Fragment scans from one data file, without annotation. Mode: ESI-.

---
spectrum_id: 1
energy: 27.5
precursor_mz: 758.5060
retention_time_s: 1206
mz_values: [61.988,98.335]
intensity_values: [100.0,7.8]

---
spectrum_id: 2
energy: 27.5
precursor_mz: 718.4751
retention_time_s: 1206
mz_values: [61.988,98.335]
intensity_values: [100.0,20.4]

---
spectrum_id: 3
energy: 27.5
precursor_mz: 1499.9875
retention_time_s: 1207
mz_values: [152.996,171.102,211.134,279.233,280.236,281.248,307.264,855.451,1499.993]
intensity_values: [49.7,11.8,8.8,100.0,15.6,35.9,17.1,9.7,26.8]

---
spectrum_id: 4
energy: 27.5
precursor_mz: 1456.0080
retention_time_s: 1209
mz_values: [152.996,279.233,280.236,281.246,282.251]
intensity_values: [76.7,100.0,73.3,65.3,37.7]

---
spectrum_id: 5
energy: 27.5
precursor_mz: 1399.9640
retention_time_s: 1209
mz_values: [152.996,227.201,279.233,281.249]
intensity_values: [77.3,32.9,100.0,74.9]

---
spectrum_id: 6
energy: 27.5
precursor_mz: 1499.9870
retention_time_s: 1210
mz_values: [146.966,152.996,171.103,211.134,279.233,280.237,281.248,307.264,415.224,697.480,1499.978]
intensity_values: [8.9,49.1,10.5,10.6,100.0,15.3,38.5,15.0,9.9,9.1,36.9]

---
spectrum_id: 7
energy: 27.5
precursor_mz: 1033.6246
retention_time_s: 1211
mz_values: [98.335,146.966]
intensity_values: [28.9,100.0]

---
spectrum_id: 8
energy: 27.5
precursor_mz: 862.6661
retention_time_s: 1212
mz_values: [61.988,78.959,98.335]
intensity_values: [100.0,2.9,2.8]

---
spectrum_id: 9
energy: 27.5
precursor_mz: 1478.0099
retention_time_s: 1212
mz_values: [152.996,279.233,280.236,281.248,282.251,307.264,308.267,415.225,416.228,417.240,433.236,697.481,723.496,1478.006]
intensity_values: [46.0,100.0,12.0,24.1,2.3,21.0,2.4,11.8,2.2,2.1,5.3,7.7,7.4,8.1]

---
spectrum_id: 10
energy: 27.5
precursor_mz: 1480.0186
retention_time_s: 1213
mz_values: [152.996,279.233,280.236,281.247,307.263]
intensity_values: [70.6,100.0,48.4,26.0,22.3]

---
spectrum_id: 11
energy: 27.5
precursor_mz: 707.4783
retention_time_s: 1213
mz_values: [61.988,98.334]
intensity_values: [100.0,19.9]

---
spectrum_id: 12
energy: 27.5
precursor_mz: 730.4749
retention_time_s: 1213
mz_values: [61.988,98.335]
intensity_values: [100.0,17.5]

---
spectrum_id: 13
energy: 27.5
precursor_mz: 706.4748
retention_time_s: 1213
mz_values: [61.988,98.335]
intensity_values: [100.0,5.6]

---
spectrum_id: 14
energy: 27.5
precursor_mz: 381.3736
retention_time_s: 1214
mz_values: [61.988,146.966,381.374]
intensity_values: [17.8,21.9,100.0]

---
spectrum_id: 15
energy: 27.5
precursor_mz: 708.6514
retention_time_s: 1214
mz_values: [61.988,98.337]
intensity_values: [100.0,17.0]

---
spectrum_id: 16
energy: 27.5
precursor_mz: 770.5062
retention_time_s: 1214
mz_values: [61.988,98.336]
intensity_values: [100.0,9.3]

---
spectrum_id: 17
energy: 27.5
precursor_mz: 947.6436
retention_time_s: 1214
mz_values: [98.335,146.966]
intensity_values: [7.8,100.0]

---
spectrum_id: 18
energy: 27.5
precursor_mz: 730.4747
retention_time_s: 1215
mz_values: [61.988,98.335]
intensity_values: [100.0,5.4]

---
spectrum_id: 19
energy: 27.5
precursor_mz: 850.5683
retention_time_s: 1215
mz_values: [61.988,98.336,146.966]
intensity_values: [100.0,6.4,6.3]

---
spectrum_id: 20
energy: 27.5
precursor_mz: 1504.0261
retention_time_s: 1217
mz_values: [152.996,279.233,307.264,415.226]
intensity_values: [44.7,100.0,38.9,11.3]

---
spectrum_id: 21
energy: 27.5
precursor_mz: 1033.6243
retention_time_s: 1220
mz_values: [98.335,146.966]
intensity_values: [20.0,100.0]

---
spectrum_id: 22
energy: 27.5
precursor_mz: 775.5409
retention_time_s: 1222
mz_values: [61.988,98.333]
intensity_values: [100.0,7.2]

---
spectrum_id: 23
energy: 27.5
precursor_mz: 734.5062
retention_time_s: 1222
mz_values: [61.988,98.335]
intensity_values: [100.0,2.4]

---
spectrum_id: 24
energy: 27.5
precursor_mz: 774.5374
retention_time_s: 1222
mz_values: [61.988]
intensity_values: [100.0]

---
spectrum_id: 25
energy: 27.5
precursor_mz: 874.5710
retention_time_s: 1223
mz_values: [61.988,78.959,98.335]
intensity_values: [100.0,2.5,2.7]

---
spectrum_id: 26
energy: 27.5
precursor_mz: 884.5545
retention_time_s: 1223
mz_values: [61.988,98.334,146.966]
intensity_values: [100.0,7.9,7.3]

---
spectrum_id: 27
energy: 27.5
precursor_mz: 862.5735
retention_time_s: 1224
mz_values: [61.988,78.959]
intensity_values: [100.0,2.4]

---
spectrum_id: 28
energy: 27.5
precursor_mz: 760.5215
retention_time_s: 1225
mz_values: [61.988,98.338]
intensity_values: [100.0,3.7]

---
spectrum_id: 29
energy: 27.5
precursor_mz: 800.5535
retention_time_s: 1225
mz_values: [61.988,98.337]
intensity_values: [100.0,4.5]

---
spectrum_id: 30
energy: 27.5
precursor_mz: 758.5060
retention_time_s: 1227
mz_values: [61.988,78.959]
intensity_values: [100.0,2.1]

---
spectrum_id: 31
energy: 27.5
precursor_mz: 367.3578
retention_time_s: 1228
mz_values: [61.988,146.966,367.358]
intensity_values: [35.4,69.2,100.0]

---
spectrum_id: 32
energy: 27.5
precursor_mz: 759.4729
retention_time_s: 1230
mz_values: [61.988,78.959,96.970,98.337]
intensity_values: [100.0,8.3,7.9,5.4]

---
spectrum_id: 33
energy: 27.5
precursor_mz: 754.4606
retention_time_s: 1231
mz_values: [61.988,78.959,98.336]
intensity_values: [100.0,2.6,4.9]

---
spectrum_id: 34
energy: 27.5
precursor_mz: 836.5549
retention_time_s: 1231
mz_values: [61.988,98.339]
intensity_values: [100.0,3.4]

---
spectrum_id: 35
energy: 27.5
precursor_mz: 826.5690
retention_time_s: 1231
mz_values: [61.988,98.337,146.966]
intensity_values: [100.0,4.0,7.4]

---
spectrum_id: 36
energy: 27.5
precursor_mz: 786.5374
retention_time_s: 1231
mz_values: [61.988,98.334]
intensity_values: [100.0,3.6]

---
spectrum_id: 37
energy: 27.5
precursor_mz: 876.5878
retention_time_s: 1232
mz_values: [61.988,78.959]
intensity_values: [100.0,2.5]

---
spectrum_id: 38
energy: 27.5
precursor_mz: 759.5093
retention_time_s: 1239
mz_values: [61.988,78.959,96.970]
intensity_values: [100.0,9.9,15.2]

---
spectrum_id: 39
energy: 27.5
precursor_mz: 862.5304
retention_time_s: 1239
mz_values: [61.988,78.959,98.334]
intensity_values: [100.0,2.1,2.0]

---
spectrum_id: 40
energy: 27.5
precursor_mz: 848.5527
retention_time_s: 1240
mz_values: [61.988,98.336]
intensity_values: [100.0,5.0]

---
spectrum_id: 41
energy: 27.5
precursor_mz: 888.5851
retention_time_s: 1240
mz_values: [61.988,98.336]
intensity_values: [100.0,3.6]

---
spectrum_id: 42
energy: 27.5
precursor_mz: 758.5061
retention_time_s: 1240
mz_values: [61.988,78.959]
intensity_values: [100.0,3.0]

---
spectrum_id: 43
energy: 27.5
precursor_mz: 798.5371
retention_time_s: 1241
mz_values: [61.988,98.336]
intensity_values: [100.0,3.7]

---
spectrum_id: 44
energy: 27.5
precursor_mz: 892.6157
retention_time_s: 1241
mz_values: [98.335,146.966]
intensity_values: [100.0,94.5]

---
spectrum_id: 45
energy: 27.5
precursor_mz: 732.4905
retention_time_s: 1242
mz_values: [61.988,98.335]
intensity_values: [100.0,2.9]

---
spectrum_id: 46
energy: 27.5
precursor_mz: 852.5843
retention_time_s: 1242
mz_values: [61.988,98.334]
intensity_values: [100.0,3.5]

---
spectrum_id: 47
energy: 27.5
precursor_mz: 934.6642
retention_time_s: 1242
mz_values: [98.336,119.947,146.966]
intensity_values: [43.5,57.9,100.0]

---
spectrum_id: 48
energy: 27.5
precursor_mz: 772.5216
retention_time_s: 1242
mz_values: [61.988,98.335]
intensity_values: [100.0,2.2]

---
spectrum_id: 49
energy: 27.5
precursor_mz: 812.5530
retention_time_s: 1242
mz_values: [61.988]
intensity_values: [100.0]

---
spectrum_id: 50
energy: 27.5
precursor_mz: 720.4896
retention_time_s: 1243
mz_values: [61.988,98.336]
intensity_values: [100.0,3.4]

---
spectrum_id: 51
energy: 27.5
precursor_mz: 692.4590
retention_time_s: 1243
mz_values: [61.988,98.335]
intensity_values: [100.0,5.0]

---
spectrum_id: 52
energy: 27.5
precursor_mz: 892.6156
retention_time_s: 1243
mz_values: [98.338,146.966]
intensity_values: [99.5,100.0]

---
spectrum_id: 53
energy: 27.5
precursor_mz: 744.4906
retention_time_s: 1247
mz_values: [61.988,78.959,98.335]
intensity_values: [100.0,2.6,2.6]

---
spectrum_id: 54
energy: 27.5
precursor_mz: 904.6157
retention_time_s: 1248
mz_values: [98.335,146.966]
intensity_values: [84.8,100.0]

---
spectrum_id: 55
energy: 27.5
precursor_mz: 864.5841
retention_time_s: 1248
mz_values: [61.988]
intensity_values: [100.0]

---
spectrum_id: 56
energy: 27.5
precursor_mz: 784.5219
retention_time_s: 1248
mz_values: [61.988,98.335]
intensity_values: [100.0,3.5]

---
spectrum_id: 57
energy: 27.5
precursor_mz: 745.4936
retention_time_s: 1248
mz_values: [61.988,98.335]
intensity_values: [100.0,5.5]

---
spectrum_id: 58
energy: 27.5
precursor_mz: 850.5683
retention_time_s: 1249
mz_values: [61.988,98.337,146.966]
intensity_values: [100.0,3.6,3.6]

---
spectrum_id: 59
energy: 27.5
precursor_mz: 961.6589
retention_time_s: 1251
mz_values: [98.335,146.966]
intensity_values: [2.5,100.0]

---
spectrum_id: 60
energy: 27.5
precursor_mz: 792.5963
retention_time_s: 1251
mz_values: [61.988,78.959]
intensity_values: [100.0,6.1]
